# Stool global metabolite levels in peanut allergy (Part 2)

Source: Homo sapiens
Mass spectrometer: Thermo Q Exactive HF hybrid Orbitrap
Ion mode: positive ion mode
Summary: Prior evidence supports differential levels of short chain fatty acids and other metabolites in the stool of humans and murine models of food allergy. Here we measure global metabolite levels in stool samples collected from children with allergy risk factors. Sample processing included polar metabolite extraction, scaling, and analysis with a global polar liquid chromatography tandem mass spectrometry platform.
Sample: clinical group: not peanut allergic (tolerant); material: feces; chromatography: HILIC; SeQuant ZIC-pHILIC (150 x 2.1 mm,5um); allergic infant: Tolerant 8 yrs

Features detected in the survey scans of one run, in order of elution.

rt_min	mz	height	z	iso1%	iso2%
12.65	266.1043	1.4e5	-	-	-
12.67	168.0699	1.5e5	-	-	-
12.70	97.9920	4.7e5	-	-	-
12.70	198.0856	3.0e5	-	-	-
12.70	88.0764	2.0e5	-	-	-
12.70	277.1382	1.7e5	-	-	-
12.70	207.1485	1.5e5	-	-	-
12.70	205.0829	1.5e5	-	-	-
12.74	135.1021	2.9e5	-	-	-
12.80	234.0439	4.4e5	1	6	-
12.80	255.1692	2.6e5	1	15	-
12.80	207.1500	2.5e5	1	12	-
12.80	265.1747	2.3e5	1	12	-
12.80	174.1128	1.8e5	-	-	-
12.80	192.0331	1.8e5	-	-	-
12.80	176.6025	1.6e5	-	-	-
12.80	275.1725	1.4e5	-	-	-
12.80	152.1288	1.4e5	-	-	-
12.82	185.6083	3.9e5	-	-	-
12.82	197.6000	3.2e5	-	-	-
12.82	180.0872	2.0e5	-	-	-
12.82	146.9810	1.5e5	-	-	-
12.82	176.6033	1.3e5	-	-	-
12.84	255.1712	2.9e5	1	13	-
12.87	253.1188	4.4e5	1	10	-
12.87	265.1770	2.2e5	1	12	-
12.89	158.1545	2.2e5	-	-	-
12.89	183.0950	1.6e5	-	-	-
12.91	181.1340	2.8e5	-	-	-
12.91	88.0764	1.9e5	-	-	-
12.91	324.1901	1.3e5	-	-	-
12.96	83.0611	6.4e5	-	-	-
12.96	170.1654	5.7e5	1	6	-
12.96	413.1218	5.0e5	1	14	-
12.98	106.0869	3.6e5	-	-	-
12.98	262.1498	2.3e5	-	-	-
12.98	205.1188	1.8e5	-	-	-
13.00	262.1522	2.2e5	-	-	-
13.07	375.1775	5.0e5	1	14	-
13.07	134.0817	1.5e5	-	-	-
13.09	375.1748	3.7e5	1	17	-
13.13	261.1550	3.7e5	1	9	-
13.13	150.0588	2.9e5	-	-	-
13.15	147.1577	6.1e5	-	-	-
13.15	204.1345	3.5e5	1	8	-
13.15	261.1568	2.9e5	1	11	-
13.18	234.0774	3.1e5	-	-	-
13.18	136.0761	1.8e5	-	-	-
13.18	152.1286	1.5e5	-	-	-
13.20	128.1075	2.5e5	-	-	-
13.20	213.0990	2.4e5	-	-	-
13.20	268.2005	1.4e5	1	14	-
13.24	181.1340	1.3e5	-	-	-
13.26	291.1187	3.9e5	1	10	-
13.37	151.1234	4.9e5	1	20	-
13.37	193.1341	2.3e5	-	-	-
13.37	527.1612	1.3e5	1	26	-
13.39	278.1253	4.6e5	-	-	-
13.39	234.0774	3.5e5	-	-	-
13.39	236.1838	3.1e5	-	-	-
13.39	213.0987	2.3e5	-	-	-
13.39	522.2055	1.6e5	1	25	-
13.39	383.2270	1.5e5	1	24	-
13.39	130.0868	1.3e5	-	-	-
13.41	137.1077	6.0e5	1	5	-
13.41	527.1584	1.7e5	1	20	-
13.41	522.2028	1.7e5	1	24	-
13.41	152.1075	1.3e5	-	-	-
13.45	249.1434	1.5e5	1	13	19
13.45	276.1541	1.3e5	-	-	-
13.50	247.1408	4.1e5	1	8	-
13.50	267.1551	1.6e5	1	19	-
13.52	247.1398	4.6e5	1	7	-
13.52	233.1503	2.7e5	1	9	-
13.52	204.1349	2.6e5	-	-	-
13.52	267.1575	2.0e5	-	-	-
13.52	276.1566	1.7e5	-	-	-
13.52	148.1336	1.6e5	-	-	-
13.52	219.1344	1.5e5	-	-	-
13.60	286.1771	2.2e5	1	14	-
13.60	166.1079	1.7e5	-	-	-
13.62	286.1748	2.0e5	1	16	-
13.62	310.1744	1.4e5	1	17	-
13.67	128.9540	3.3e5	-	-	-
13.69	254.1872	1.7e5	1	20	-
13.69	310.1774	1.4e5	-	-	-
13.71	194.1655	7.8e5	1	6	-
13.71	184.6003	2.1e5	2	14	-
13.71	254.1851	2.1e5	1	16	-
13.71	152.1286	1.5e5	-	-	-
13.73	236.1841	3.1e5	-	-	-
13.73	199.1193	2.4e5	-	-	-
13.76	227.0666	7.2e5	1	5	-
13.76	234.0774	5.1e5	-	-	-
13.84	167.1184	2.7e5	1	6	-
13.84	142.1231	2.0e5	-	-	-
13.84	152.1286	1.8e5	-	-	-
13.84	177.1238	1.5e5	-	-	-
13.86	177.0509	5.9e5	-	-	-
13.86	337.1699	1.6e5	-	-	-
13.88	122.0969	2.6e5	-	-	-
13.88	337.1732	1.4e5	-	-	-
13.90	219.1343	2.3e5	1	12	-
13.90	193.1340	2.1e5	-	-	-
13.90	211.1447	1.7e5	-	-	-
13.90	159.1135	1.7e5	-	-	-
13.90	136.0972	1.3e5	-	-	-
13.98	236.1842	3.3e5	-	-	-
14.03	202.1555	1.5e5	-	-	-
14.05	247.1657	2.6e5	1	8	-
14.05	159.1135	1.3e5	-	-	-
14.09	267.1574	1.8e5	1	11	-
14.11	247.1661	2.3e5	1	9	-
14.11	267.1553	2.0e5	1	9	-
14.20	136.0972	4.9e5	-	-	-
14.20	211.1448	1.9e5	-	-	-
14.29	128.9539	8.1e5	-	-	-
14.29	217.1914	5.2e5	1	5	-
14.29	89.1080	1.7e5	-	-	-
14.31	388.1810	2.1e5	1	15	-
14.33	234.0775	8.8e5	1	3	-
14.33	213.0988	2.4e5	-	-	-
14.33	240.1714	1.5e5	1	13	-
14.35	388.1842	2.2e5	1	14	-
14.35	238.1544	2.1e5	-	-	-
14.44	171.1132	4.9e5	-	-	-
14.44	136.0972	2.8e5	-	-	-
14.44	196.1449	2.7e5	-	-	-
14.44	212.1396	2.2e5	-	-	-
14.46	131.1182	8.3e5	1	3	-
14.46	101.0604	1.3e5	-	-	-
14.55	160.0972	2.7e5	-	-	-
14.55	157.1340	2.3e5	-	-	-
14.61	226.1554	3.2e5	1	8	-
14.66	238.1552	6.4e5	-	-	-
14.66	236.1841	4.5e5	1	4	-
14.66	253.1556	1.5e5	-	-	-
14.66	197.1288	1.4e5	-	-	-
14.68	279.1555	3.6e5	1	8	-
14.74	233.1501	1.6e5	1	10	-
14.77	279.1558	3.4e5	-	-	-
14.79	205.1550	6.7e5	1	6	7
14.79	142.1230	3.4e5	-	-	-
14.79	152.0921	2.9e5	-	-	-
14.81	266.1869	2.6e5	-	-	-
14.87	209.1288	4.7e5	-	-	-
14.91	241.1552	2.1e5	1	13	-
14.91	213.0988	1.9e5	-	-	-
14.94	241.1537	1.9e5	-	-	-
14.96	145.1647	3.1e5	-	-	-
14.96	164.9209	1.7e5	-	-	-
14.98	148.0606	4.4e5	1	5	40
14.98	142.9389	4.1e5	-	-	-
14.98	145.1652	3.9e5	-	-	-
14.98	145.1026	3.4e5	1	9	-
15.00	175.1445	2.9e5	-	-	-
15.03	375.2105	1.3e5	-	-	-
15.07	128.9539	3.0e5	-	-	-
15.07	152.1285	2.3e5	-	-	-
15.09	146.1310	4.5e5	-	-	-
15.09	205.1549	1.6e5	-	-	-
15.09	223.1448	1.5e5	-	-	-
15.09	296.2065	1.5e5	-	-	-
15.11	153.1025	1.5e5	-	-	-
15.13	209.1288	1.6e5	-	-	-
15.15	137.1076	6.6e5	1	5	-
15.15	145.1017	3.8e5	-	-	-
15.15	148.1334	2.8e5	1	11	-
15.17	237.1600	4.0e5	-	-	-
15.17	146.9806	3.6e5	-	-	-
15.17	167.1182	1.6e5	-	-	-
15.21	270.1818	4.0e5	-	-	-
15.21	145.1650	3.2e5	-	-	-
15.21	345.2002	2.3e5	-	-	-
15.21	120.0660	1.7e5	-	-	-
15.21	209.1290	1.5e5	-	-	-
15.23	345.2033	1.7e5	1	17	-
15.27	237.1601	5.9e5	1	9	-
15.27	120.1023	5.6e5	-	-	-
15.27	236.1842	4.2e5	-	-	-
15.27	174.1240	2.3e5	-	-	-
15.27	163.1233	2.2e5	1	11	-
15.27	203.1758	1.7e5	-	-	-
15.30	234.0774	3.6e5	1	7	-
15.30	162.1492	2.8e5	-	-	-
15.32	145.1030	2.1e5	-	-	-
15.32	145.1658	1.5e5	-	-	-
15.36	89.0716	3.7e5	-	-	-
15.36	155.1182	1.5e5	-	-	-
15.36	213.0989	1.5e5	-	-	-
15.36	202.9221	1.3e5	-	-	-
15.42	161.1288	1.5e5	-	-	-
15.48	179.1182	2.9e5	-	-	-
15.48	163.1235	1.6e5	-	-	-
15.48	202.9217	1.4e5	-	-	-
15.51	194.1291	1.3e5	-	-	-
15.57	143.1183	2.6e5	1	6	-
15.59	375.1932	1.3e5	1	23	-
15.61	256.1655	5.2e5	1	7	-
15.61	150.1128	5.0e5	-	-	-
15.61	257.1503	2.5e5	-	-	-
15.64	256.1661	4.3e5	1	9	-
15.64	116.0711	3.0e5	-	-	-
15.66	222.1716	8.4e5	-	-	-
15.66	234.0770	2.8e5	-	-	-
15.66	202.9219	1.8e5	-	-	-
15.70	257.1486	2.4e5	-	-	-
15.72	89.1080	1.5e5	-	-	-
15.76	144.6180	7.2e5	-	-	-
15.76	234.0778	2.5e5	-	-	-
15.78	123.0921	6.0e5	-	-	-
15.78	236.1841	3.9e5	-	-	-
15.85	132.1218	1.3e5	-	-	-
15.87	153.1026	6.6e5	-	-	-
15.87	130.0867	3.6e5	-	-	-
15.87	197.1289	2.8e5	-	-	-
15.87	156.0773	1.6e5	-	-	-
15.87	183.1135	1.4e5	-	-	-
15.89	236.1841	4.0e5	-	-	-
15.89	211.1447	1.4e5	-	-	-
15.91	217.1547	1.5e5	-	-	-
15.96	72.0816	4.2e5	-	-	-
15.98	217.1553	1.6e5	-	-	-
16.02	239.1381	1.9e5	-	-	-
16.02	253.1536	1.8e5	-	-	-
16.06	361.1983	2.2e5	1	18	-
16.06	361.1952	1.9e5	1	20	-
16.09	130.6024	4.8e5	-	-	-
16.09	224.1766	1.3e5	-	-	-
16.11	197.1289	2.1e5	-	-	-
16.11	294.1799	1.5e5	1	18	-
16.13	294.1823	1.4e5	1	20	-
16.17	183.1132	4.7e5	1	7	-
16.17	219.1707	4.2e5	-	-	-
16.17	149.1077	4.1e5	-	-	-
16.17	143.1183	2.2e5	-	-	-
16.24	268.1645	2.4e5	-	-	-
16.26	266.1145	4.2e5	1	7	-
16.28	239.1392	7.1e5	1	7	-
16.28	268.1663	2.2e5	-	-	-
16.33	312.2037	4.6e5	-	-	-
16.35	253.1549	6.7e5	1	9	-
16.35	209.1288	2.0e5	-	-	-
16.35	213.0988	1.7e5	-	-	-
16.37	203.9560	1.4e5	-	-	-
16.39	138.0917	2.2e5	-	-	-
16.43	180.0448	4.6e5	-	-	-
16.43	137.9842	4.4e5	-	-	-
16.43	120.1023	3.9e5	-	-	-
16.43	116.0711	2.9e5	-	-	-
16.43	168.9464	2.3e5	-	-	-
16.43	284.1614	1.6e5	1	15	-
16.43	234.0780	1.4e5	-	-	-
16.45	230.1504	3.3e5	1	10	-
16.45	144.0482	3.1e5	-	-	-
16.45	284.1592	1.7e5	1	16	-
16.45	204.1478	1.4e5	-	-	-
16.49	272.1705	1.4e5	-	-	-
16.56	104.0712	5.1e5	-	-	-
16.56	153.1023	1.7e5	-	-	-
16.56	165.1027	1.4e5	-	-	-
16.58	162.1129	2.6e5	-	-	-
16.66	122.0718	8.1e5	1	4	-
16.68	135.0921	4.8e5	1	10	-
16.68	230.1502	2.2e5	-	-	-
16.71	236.1841	5.1e5	-	-	-
16.71	238.1652	1.7e5	-	-	-
16.71	213.0989	1.5e5	-	-	-
16.73	123.0921	7.8e5	-	-	-
16.73	208.1557	3.2e5	-	-	-
16.73	202.9220	3.1e5	-	-	-
16.73	159.1132	1.3e5	-	-	-
16.79	97.9919	7.6e5	-	-	-
16.79	137.9842	4.6e5	-	-	-
16.81	206.1587	1.5e5	-	-	-
16.85	147.1131	7.3e5	1	5	-
16.88	151.5916	1.9e5	-	-	-
16.90	151.6592	3.5e5	-	-	-
16.92	130.0867	1.6e5	-	-	-
16.94	243.1337	3.9e5	-	-	-
16.94	269.1505	1.9e5	1	19	-
16.96	236.1835	3.5e5	-	-	-
16.96	280.1667	1.8e5	-	-	-
16.96	280.1641	1.8e5	-	-	-
16.96	219.1711	1.5e5	-	-	-
16.96	384.2220	1.4e5	-	-	-
16.99	216.1567	9.0e5	-	-	-
16.99	299.1895	3.3e5	1	7	-
16.99	269.1484	2.4e5	1	16	-
17.01	151.5916	5.6e5	-	-	-
17.01	139.0951	1.4e5	-	-	-
17.03	151.6586	5.6e5	2	21	-
17.03	162.9294	2.4e5	-	-	-
17.03	154.0862	2.0e5	-	-	-
17.07	161.1288	3.2e5	-	-	-
17.07	203.1509	2.7e5	-	-	-
17.09	302.2425	3.3e5	1	17	-
17.09	123.0923	2.1e5	-	-	-
17.09	205.1552	1.8e5	-	-	-
17.09	202.9219	1.7e5	-	-	-
17.12	151.5923	6.9e5	2	17	-
17.12	302.2448	3.5e5	1	16	-
17.12	144.1023	1.4e5	-	-	-
17.12	159.1132	1.3e5	-	-	-
17.12	366.1853	1.3e5	-	-	-
17.12	122.0711	1.3e5	-	-	-
17.14	72.0815	2.1e5	-	-	-
17.14	146.1180	1.7e5	-	-	-
17.16	152.6256	1.5e5	-	-	-
17.20	202.9221	2.6e5	-	-	-
17.20	122.0818	1.3e5	-	-	-
17.20	366.1886	1.3e5	-	-	-
17.22	209.1289	6.5e5	1	9	-
17.22	145.1197	3.7e5	-	-	-
17.22	300.3397	1.9e5	-	-	-
17.22	214.1261	1.5e5	-	-	-
17.22	152.0705	1.4e5	-	-	-
17.22	151.1830	1.3e5	-	-	-
17.24	151.6599	3.6e5	-	-	-
17.29	208.1560	3.2e5	-	-	-
17.33	328.1852	3.3e5	1	15	-
17.33	328.1878	3.2e5	1	15	-
17.35	97.9919	7.9e5	-	-	-
17.35	146.1180	1.6e5	-	-	-
17.37	317.1694	4.0e5	1	13	-
17.37	104.1075	2.7e5	-	-	-
17.37	216.1574	1.5e5	-	-	-
17.39	76.0764	3.1e5	-	-	-
17.39	70.0659	2.8e5	-	-	-
17.39	151.6587	1.6e5	-	-	-
17.39	90.0921	1.4e5	-	-	-
17.41	347.1828	1.9e5	1	23	-
17.41	402.2326	1.3e5	-	-	-
17.44	243.1342	8.6e5	1	6	-
17.44	265.1120	4.3e5	-	-	-
17.44	298.1884	4.0e5	-	-	-
17.44	317.1717	3.9e5	1	13	-
17.46	133.1247	1.4e5	-	-	-
17.48	236.1843	4.3e5	-	-	-
17.48	177.0614	4.2e5	-	-	-
17.48	289.1493	2.9e5	1	11	-
17.48	175.1445	2.6e5	1	9	-
17.48	347.1795	2.2e5	1	19	-
17.48	213.0992	1.4e5	-	-	-
17.50	183.1133	2.4e5	1	10	-
17.50	133.0699	1.8e5	-	-	-
17.52	70.0659	5.1e5	-	-	-
17.52	215.6556	1.3e5	-	-	-
17.55	287.1587	1.9e5	-	-	-
17.57	177.0873	6.3e5	-	-	-
17.57	313.1741	1.7e5	1	21	-
17.63	195.1132	4.0e5	1	7	-
17.63	243.1342	3.3e5	-	-	-
17.63	287.1611	2.2e5	-	-	-
17.63	133.1250	1.8e5	-	-	-
17.63	313.1770	1.5e5	1	22	-
17.63	134.0947	1.4e5	-	-	-
17.65	135.1019	7.1e5	-	-	-
17.65	205.1379	5.3e5	1	5	-
17.65	236.1840	3.9e5	-	-	-
17.65	198.1241	3.8e5	-	-	-
17.65	117.0744	3.4e5	-	-	-
17.65	100.0763	2.1e5	-	-	-
17.65	234.1347	1.5e5	-	-	-
17.79	289.1513	3.1e5	-	-	-
17.79	208.1561	1.6e5	-	-	-
17.84	198.1241	2.0e5	-	-	-
17.84	130.0868	1.3e5	-	-	-
17.90	344.1799	1.3e5	-	-	-
17.96	121.0653	1.9e5	-	-	-
17.96	344.1832	1.3e5	-	-	-
18.01	202.9221	2.3e5	-	-	-
18.09	273.1434	1.8e5	1	12	-
18.13	90.0556	5.2e5	-	-	-
18.13	374.1909	3.9e5	1	12	-
18.13	144.1023	3.1e5	1	5	-
18.13	203.9561	1.3e5	-	-	-
18.13	247.1856	1.3e5	-	-	-
18.15	242.1615	7.7e5	1	4	-
18.15	319.1612	4.9e5	1	7	-
18.15	104.0712	4.6e5	-	-	-
18.15	374.1928	4.6e5	1	10	-
18.15	117.1027	3.2e5	-	-	-
18.15	273.1454	2.2e5	1	8	-
18.15	162.9294	2.1e5	-	-	-
18.15	299.1614	1.3e5	-	-	-
18.18	100.0763	4.0e5	1	4	-
18.18	152.1282	2.9e5	-	-	-
18.18	234.0777	1.3e5	-	-	-
18.24	363.1746	2.2e5	1	11	-
18.24	73.0656	1.7e5	-	-	-
18.24	299.1587	1.4e5	1	11	-
18.31	188.1399	1.5e5	1	9	14
18.33	189.1350	5.6e5	1	4	-
18.33	363.1775	1.5e5	1	15	-
18.39	252.1345	5.0e5	1	6	-
18.53	360.1751	2.6e5	1	11	-
18.53	102.0920	1.5e5	-	-	-
18.53	319.1625	1.4e5	-	-	-
18.55	137.9842	6.2e5	-	-	-
